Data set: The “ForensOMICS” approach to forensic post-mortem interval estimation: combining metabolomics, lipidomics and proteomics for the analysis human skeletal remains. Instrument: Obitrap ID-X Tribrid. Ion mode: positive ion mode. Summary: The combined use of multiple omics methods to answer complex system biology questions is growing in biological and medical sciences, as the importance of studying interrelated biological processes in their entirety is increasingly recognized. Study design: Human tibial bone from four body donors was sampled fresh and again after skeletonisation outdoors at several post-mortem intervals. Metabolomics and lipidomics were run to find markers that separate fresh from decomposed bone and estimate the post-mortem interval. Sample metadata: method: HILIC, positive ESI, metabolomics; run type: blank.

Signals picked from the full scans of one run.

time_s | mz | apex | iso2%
229 | 924.640 | 3.7e4 | -
229 | 474.291 | 3.4e4 | -
229 | 798.501 | 2.4e4 | -
230 | 695.510 | 4.5e4 | -
230 | 460.312 | 6.2e4 | -
230 | 525.042 | 5.5e4 | -
230 | 651.985 | 4.7e4 | -
230 | 783.561 | 4.6e4 | -
230 | 683.499 | 4.4e4 | -
230 | 504.338 | 4.2e4 | -
230 | 585.945 | 4.0e4 | -
230 | 509.460 | 3.8e4 | -
230 | 718.024 | 3.7e4 | -
230 | 293.243 | 3.7e4 | -
230 | 866.599 | 3.3e4 | -
230 | 864.530 | 3.1e4 | -
230 | 393.210 | 3.0e4 | -
230 | 439.382 | 3.0e4 | -
230 | 600.383 | 2.8e4 | -
230 | 946.655 | 2.6e4 | -
231 | 372.260 | 8.2e4 | -
231 | 519.377 | 6.4e4 | -
231 | 642.111 | 5.0e4 | -
231 | 607.457 | 4.8e4 | -
231 | 631.448 | 4.1e4 | -
231 | 910.123 | 3.8e4 | -
231 | 198.128 | 3.7e4 | -
231 | 158.154 | 3.0e4 | -
231 | 629.972 | 3.0e4 | -
231 | 932.136 | 2.8e4 | -
231 | 386.239 | 2.7e4 | -
231 | 556.405 | 2.3e4 | -
231 | 739.535 | 4.4e4 | -
231 | 349.183 | 3.3e4 | -
231 | 536.488 | 3.0e4 | -
231 | 415.255 | 2.6e4 | -
231 | 666.973 | 2.5e4 | -
232 | 696.011 | 4.0e4 | -
232 | 705.513 | 3.7e4 | -
232 | 968.165 | 3.6e4 | -
232 | 622.396 | 4.1e4 | -
232 | 688.484 | 2.4e4 | -
233 | 994.750 | 2.9e4 | -
234 | 681.139 | 4.7e4 | -
234 | 217.106 | 3.9e4 | -
234 | 528.907 | 3.6e4 | -
234 | 967.663 | 3.3e4 | -
234 | 416.249 | 3.3e4 | -
234 | 656.787 | 3.1e4 | -
234 | 849.519 | 2.7e4 | -
234 | 252.997 | 2.7e4 | -
234 | 806.076 | 2.6e4 | -
234 | 223.117 | 2.3e4 | -
234 | 950.724 | 3.1e4 | -
234 | 453.325 | 2.9e4 | -
235 | 228.159 | 4.8e4 | -
236 | 445.790 | 2.8e4 | -
236 | 138.066 | 2.8e4 | -
237 | 580.930 | 4.9e4 | -
237 | 393.210 | 3.3e4 | -
237 | 820.507 | 2.8e4 | -
237 | 757.035 | 2.8e4 | -
237 | 754.523 | 2.4e4 | -
238 | 866.598 | 2.8e4 | -
238 | 556.405 | 2.3e4 | -
239 | 613.096 | 3.1e4 | -
239 | 614.447 | 2.8e4 | -
239 | 509.460 | 3.5e4 | -
239 | 727.527 | 3.1e4 | -
239 | 363.310 | 3.1e4 | -
239 | 641.777 | 2.7e4 | -
239 | 702.213 | 2.5e4 | -
239 | 656.400 | 2.3e4 | -
240 | 479.644 | 3.8e4 | -
240 | 196.126 | 3.1e4 | -
240 | 779.049 | 2.7e4 | -
240 | 392.749 | 2.4e4 | -
241 | 543.842 | 3.3e4 | -
241 | 893.543 | 2.4e4 | -
241 | 139.988 | 3.3e4 | -
241 | 968.165 | 2.4e4 | -
242 | 203.139 | 1.5e5 | -
242 | 627.436 | 6.4e4 | -
242 | 688.485 | 4.0e4 | -
242 | 279.232 | 3.9e4 | -
242 | 277.128 | 2.3e4 | -
242 | 613.507 | 3.1e4 | -
243 | 950.725 | 3.9e4 | -
243 | 385.379 | 3.4e4 | -
243 | 146.100 | 3.1e4 | -
243 | 296.170 | 2.3e4 | -
244 | 492.816 | 9.6e4 | -
244 | 612.760 | 9.3e4 | -
244 | 567.695 | 9.0e4 | -
244 | 284.206 | 8.2e4 | -
244 | 124.087 | 7.2e4 | -
244 | 469.800 | 6.9e4 | -
244 | 597.512 | 5.9e4 | -
244 | 936.567 | 5.6e4 | -
244 | 705.513 | 5.5e4 | -
244 | 924.641 | 5.4e4 | -
244 | 696.011 | 5.2e4 | -
244 | 342.212 | 4.8e4 | -
244 | 629.972 | 4.8e4 | -
244 | 608.097 | 4.7e4 | -
244 | 784.489 | 4.6e4 | -
244 | 741.467 | 4.5e4 | -
244 | 887.609 | 4.4e4 | -
244 | 744.453 | 4.4e4 | -
244 | 305.157 | 4.3e4 | -
244 | 303.883 | 4.1e4 | -
244 | 644.458 | 4.1e4 | -
244 | 651.984 | 3.9e4 | -
244 | 881.116 | 3.9e4 | -
244 | 622.773 | 3.8e4 | -
244 | 284.178 | 3.8e4 | -
244 | 217.106 | 3.6e4 | -
244 | 386.239 | 3.4e4 | -
244 | 849.518 | 3.3e4 | -
244 | 617.461 | 3.2e4 | -
244 | 474.291 | 3.0e4 | -
244 | 391.342 | 3.0e4 | -
244 | 223.117 | 2.9e4 | -
244 | 703.000 | 2.9e4 | -
244 | 504.338 | 2.5e4 | -
244 | 656.786 | 2.9e4 | -
246 | 512.822 | 7.7e4 | -
246 | 598.419 | 4.3e4 | -
246 | 859.102 | 3.3e4 | -
246 | 585.445 | 3.0e4 | -
246 | 298.186 | 2.5e4 | -
246 | 173.461 | 1.9e5 | -
246 | 673.496 | 5.7e4 | -
246 | 651.789 | 5.0e4 | -
246 | 906.699 | 5.0e4 | -
246 | 179.063 | 2.9e4 | -
246 | 453.416 | 2.8e4 | -
246 | 415.254 | 2.5e4 | -
246 | 842.526 | 2.5e4 | -
246 | 228.195 | 2.4e4 | -
246 | 171.138 | 2.3e4 | -
248 | 538.679 | 3.5e4 | -
248 | 702.501 | 3.1e4 | -
248 | 445.790 | 4.1e4 | -
249 | 543.340 | 4.4e4 | -
249 | 754.523 | 3.6e4 | -
249 | 642.111 | 3.4e4 | -
249 | 363.311 | 3.3e4 | -
249 | 123.055 | 2.4e4 | -
249 | 212.156 | 2.3e4 | -
249 | 567.361 | 1.2e5 | -
249 | 600.431 | 3.0e4 | -
249 | 864.530 | 2.6e4 | -
250 | 613.094 | 3.7e4 | -
250 | 744.452 | 3.3e4 | -
250 | 859.102 | 3.3e4 | -
250 | 371.299 | 3.3e4 | -
250 | 994.751 | 3.1e4 | -
250 | 595.588 | 2.9e4 | -
250 | 129.102 | 2.8e4 | -
250 | 158.154 | 2.7e4 | -
251 | 484.380 | 3.3e4 | -
251 | 631.448 | 3.2e4 | -
251 | 658.476 | 3.1e4 | -
251 | 613.508 | 2.8e4 | -
251 | 252.997 | 2.4e4 | -
251 | 470.332 | 2.4e4 | -
252 | 597.047 | 5.3e4 | -
252 | 564.071 | 4.6e4 | -
252 | 661.487 | 3.6e4 | -
252 | 695.481 | 2.8e4 | -
252 | 125.107 | 2.7e4 | -
252 | 600.933 | 2.5e4 | -
253 | 556.405 | 2.8e4 | -
253 | 179.064 | 2.5e4 | -
253 | 173.460 | 1.7e5 | -
253 | 430.265 | 3.4e4 | -
253 | 862.672 | 3.2e4 | -
253 | 139.988 | 2.8e4 | -
253 | 910.123 | 2.7e4 | -
253 | 201.240 | 2.6e4 | -
253 | 658.509 | 2.5e4 | -
254 | 614.448 | 2.7e4 | -
254 | 788.478 | 2.4e4 | -
255 | 641.777 | 3.3e4 | -
255 | 967.664 | 2.8e4 | -
256 | 907.561 | 3.0e4 | -
256 | 669.754 | 2.7e4 | -
256 | 656.400 | 2.5e4 | -
258 | 393.210 | 4.1e4 | -
258 | 595.588 | 3.5e4 | -
258 | 908.553 | 2.4e4 | -
258 | 578.747 | 5.7e4 | -
258 | 196.126 | 2.4e4 | -
259 | 655.079 | 2.6e4 | -
260 | 626.396 | 3.7e4 | -
260 | 665.796 | 3.6e4 | -
260 | 252.997 | 2.6e4 | -
261 | 863.536 | 4.9e4 | -
261 | 525.043 | 4.6e4 | -
261 | 727.526 | 4.5e4 | -
261 | 600.383 | 4.4e4 | -
261 | 732.511 | 3.9e4 | -
261 | 771.552 | 3.7e4 | -
261 | 702.501 | 3.6e4 | -
261 | 453.416 | 3.5e4 | -
261 | 700.426 | 3.5e4 | -
261 | 319.284 | 3.2e4 | -
261 | 342.212 | 3.2e4 | -
261 | 740.037 | 3.2e4 | -
261 | 651.986 | 3.1e4 | -
261 | 582.593 | 3.0e4 | -
261 | 893.546 | 3.0e4 | -
261 | 696.012 | 3.0e4 | -
261 | 578.369 | 2.9e4 | -
261 | 525.288 | 2.8e4 | -
261 | 279.232 | 2.8e4 | -
261 | 657.534 | 2.6e4 | -
262 | 600.468 | 4.0e4 | -
262 | 504.338 | 2.9e4 | -
262 | 587.366 | 2.6e4 | -
262 | 717.523 | 3.9e4 | -
262 | 553.486 | 3.6e4 | -
262 | 607.458 | 3.5e4 | -
262 | 783.561 | 3.1e4 | -
262 | 401.764 | 2.6e4 | -
262 | 460.275 | 2.6e4 | -
262 | 167.154 | 2.5e4 | -
262 | 994.752 | 2.4e4 | -
263 | 629.470 | 8.6e4 | -
263 | 637.114 | 6.7e4 | -
263 | 585.444 | 5.4e4 | -
263 | 673.998 | 3.8e4 | -
263 | 739.536 | 3.7e4 | -
263 | 710.495 | 3.5e4 | -
263 | 528.907 | 3.4e4 | -
263 | 788.479 | 3.3e4 | -
263 | 832.505 | 3.0e4 | -
263 | 758.221 | 3.0e4 | -
263 | 175.096 | 3.0e4 | -
263 | 440.322 | 2.8e4 | -
263 | 801.062 | 2.6e4 | -
263 | 818.646 | 2.5e4 | -
264 | 651.790 | 5.3e4 | -
264 | 695.510 | 4.6e4 | -
265 | 564.071 | 4.6e4 | -
265 | 534.721 | 2.9e4 | -
265 | 519.377 | 5.1e4 | -
265 | 642.111 | 3.5e4 | -
265 | 936.567 | 3.1e4 | -
265 | 658.509 | 2.8e4 | -
265 | 370.736 | 2.7e4 | -
265 | 558.917 | 2.6e4 | -
266 | 627.102 | 5.5e4 | -
266 | 479.643 | 4.5e4 | -
266 | 924.641 | 4.0e4 | -
266 | 655.748 | 3.3e4 | -
266 | 705.513 | 2.9e4 | -
266 | 138.066 | 2.5e4 | -
267 | 430.265 | 3.2e4 | -
267 | 741.467 | 2.6e4 | -
268 | 173.458 | 2.0e5 | -
268 | 289.237 | 4.2e4 | -
268 | 639.473 | 3.9e4 | -
268 | 228.232 | 3.9e4 | -
268 | 228.195 | 2.4e4 | -
268 | 864.532 | 2.8e4 | -
269 | 644.458 | 4.3e4 | -
269 | 595.588 | 3.3e4 | -
269 | 392.749 | 2.6e4 | -
269 | 510.033 | 2.5e4 | -
270 | 525.042 | 3.6e4 | -
270 | 123.055 | 2.7e4 | -
270 | 179.063 | 2.5e4 | -
270 | 931.635 | 2.4e4 | -
271 | 673.998 | 4.0e4 | -
271 | 820.509 | 3.8e4 | -
271 | 866.598 | 3.1e4 | -
271 | 613.507 | 2.9e4 | -
271 | 724.515 | 2.7e4 | -
271 | 484.380 | 3.5e4 | -
272 | 640.738 | 4.4e4 | -
272 | 655.079 | 3.9e4 | -
272 | 696.011 | 3.2e4 | -
272 | 740.037 | 2.5e4 | -
272 | 583.744 | 4.7e4 | -
272 | 363.311 | 3.8e4 | -
272 | 684.202 | 3.0e4 | -
273 | 910.124 | 3.6e4 | -
273 | 401.764 | 3.2e4 | -
273 | 608.097 | 3.1e4 | -
274 | 611.721 | 7.6e4 | -
274 | 602.944 | 6.1e4 | -
274 | 779.048 | 5.1e4 | -
274 | 718.023 | 5.1e4 | -
274 | 886.051 | 4.2e4 | -
274 | 543.841 | 3.8e4 | -
274 | 509.328 | 3.7e4 | -
274 | 761.548 | 3.5e4 | -
274 | 661.486 | 3.5e4 | -
274 | 386.239 | 3.4e4 | -
274 | 415.254 | 3.4e4 | -
274 | 582.592 | 3.3e4 | -
274 | 967.663 | 3.3e4 | -
274 | 437.236 | 3.2e4 | -
274 | 614.449 | 3.2e4 | -
274 | 298.186 | 3.1e4 | -
274 | 146.100 | 3.0e4 | -
274 | 607.959 | 3.0e4 | -
274 | 657.533 | 2.9e4 | -
274 | 492.462 | 2.8e4 | -
274 | 628.384 | 2.6e4 | -
275 | 173.461 | 1.4e5 | -
275 | 945.650 | 5.5e4 | -
275 | 641.776 | 4.5e4 | -
275 | 228.268 | 3.7e4 | -
275 | 710.495 | 3.5e4 | -
275 | 658.509 | 3.1e4 | -
275 | 994.751 | 2.9e4 | -
275 | 783.562 | 2.9e4 | -
275 | 125.107 | 2.8e4 | -
275 | 656.399 | 2.8e4 | -
275 | 805.492 | 2.4e4 | -
275 | 739.536 | 2.8e4 | -
275 | 702.501 | 2.8e4 | -
275 | 727.526 | 2.3e4 | -
276 | 768.542 | 2.4e4 | -
276 | 680.806 | 5.7e4 | -
276 | 543.340 | 5.5e4 | -
276 | 749.539 | 3.5e4 | -
276 | 277.191 | 3.3e4 | -
276 | 453.416 | 3.3e4 | -
276 | 364.342 | 3.1e4 | -
276 | 705.513 | 2.8e4 | -
277 | 474.291 | 2.9e4 | -
278 | 695.510 | 4.1e4 | -
278 | 563.430 | 3.4e4 | -
278 | 881.116 | 2.3e4 | -
278 | 134.117 | 3.9e4 | -
278 | 717.522 | 3.8e4 | -
278 | 788.479 | 3.5e4 | -
278 | 893.545 | 2.6e4 | -
278 | 908.555 | 2.6e4 | -
278 | 427.378 | 2.4e4 | -
279 | 173.459 | 1.3e5 | -
279 | 240.152 | 3.2e4 | -
280 | 578.370 | 2.7e4 | -
280 | 702.213 | 2.5e4 | -
281 | 771.552 | 2.3e4 | -
282 | 420.405 | 7.4e4 | -
282 | 655.414 | 4.9e4 | -
282 | 392.749 | 4.5e4 | -
282 | 558.918 | 4.3e4 | -
282 | 683.499 | 3.8e4 | -
282 | 158.964 | 3.8e4 | -
282 | 175.096 | 3.0e4 | -
282 | 805.492 | 2.9e4 | -
282 | 754.522 | 2.7e4 | -
282 | 284.178 | 2.6e4 | -
282 | 639.474 | 2.6e4 | -
282 | 470.332 | 2.3e4 | -
284 | 173.459 | 1.4e5 | -
284 | 651.789 | 4.1e4 | -
284 | 628.194 | 2.7e4 | -
284 | 172.152 | 2.5e4 | -
285 | 655.080 | 3.3e4 | -
285 | 727.526 | 2.4e4 | -
285 | 303.883 | 4.4e4 | -
285 | 641.777 | 4.1e4 | -
285 | 379.249 | 3.8e4 | -
285 | 582.705 | 3.3e4 | -
286 | 460.312 | 5.5e4 | -
286 | 656.400 | 4.4e4 | -
286 | 862.673 | 4.3e4 | -
286 | 611.721 | 4.1e4 | -
286 | 788.478 | 4.0e4 | -
286 | 701.560 | 3.9e4 | -
286 | 527.435 | 3.9e4 | -
286 | 439.382 | 3.8e4 | -
286 | 909.622 | 3.8e4 | -
286 | 702.501 | 3.5e4 | -
286 | 481.262 | 3.5e4 | -
286 | 423.777 | 3.5e4 | -
286 | 196.126 | 3.3e4 | -
286 | 437.236 | 3.2e4 | -
286 | 950.724 | 3.2e4 | -
286 | 779.049 | 3.2e4 | -
286 | 607.959 | 2.7e4 | -
286 | 319.284 | 2.4e4 | -
286 | 158.154 | 1.3e5 | -
286 | 924.640 | 5.5e4 | -
286 | 125.107 | 4.1e4 | -
286 | 600.382 | 4.1e4 | -
286 | 717.522 | 3.5e4 | -
286 | 386.239 | 3.3e4 | -
286 | 173.078 | 3.3e4 | -
286 | 587.423 | 3.1e4 | -
286 | 484.380 | 3.1e4 | -
286 | 186.981 | 2.8e4 | -
286 | 732.511 | 2.5e4 | -
